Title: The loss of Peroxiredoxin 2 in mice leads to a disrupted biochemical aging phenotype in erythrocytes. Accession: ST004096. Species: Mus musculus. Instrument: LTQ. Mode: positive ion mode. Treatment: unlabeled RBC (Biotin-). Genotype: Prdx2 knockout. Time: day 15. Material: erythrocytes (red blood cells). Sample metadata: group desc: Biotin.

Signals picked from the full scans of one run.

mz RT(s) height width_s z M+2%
830.1 351 3.0e4 4 - -
223.1 351 2.9e4 6 - -
610.2 351 1.8e4 8 - -
243.3 351 1.6e4 4 - -
178.2 351 1.6e4 12 - -
793.8 351 1.2e4 2 - -
882.5 351 2.7e4 4 - -
182.1 351 2.6e4 7 - -
285.3 351 2.6e4 2 - -
899.7 351 2.6e4 3 - -
373.4 351 2.6e4 2 - -
604.6 351 2.5e4 5 - -
823.7 351 2.3e4 3 - -
374.2 351 2.2e4 3 - -
379.4 351 2.0e4 2 - -
328.2 351 1.8e4 7 - -
424.5 351 1.7e4 7 - -
250.2 351 1.2e4 4 - -
878.5 351 1.2e4 8 - -
306.1 351 1.1e4 7 - -
284.3 352 5.4e4 2 - -
898.2 352 5.0e4 2 - -
336.5 352 2.8e4 14 - -
821.6 352 2.5e4 6 - -
190.1 352 1.8e4 9 - -
219.1 352 1.8e4 4 - -
865.4 352 1.5e4 5 - -
861.6 352 1.5e4 4 - -
682.1 352 3.8e4 2 - -
883.0 352 2.3e4 3 - -
601.9 352 1.6e4 4 - -
471.7 352 1.6e4 4 - -
912.5 352 1.5e4 3 - -
453.7 353 6.4e4 2 - -
826.8 353 6.4e4 2 - -
867.2 353 5.2e4 5 - -
769.4 353 5.1e4 5 - -
848.5 353 3.8e4 3 - -
805.6 353 3.4e4 1 1 -
803.6 353 2.6e4 2 - -
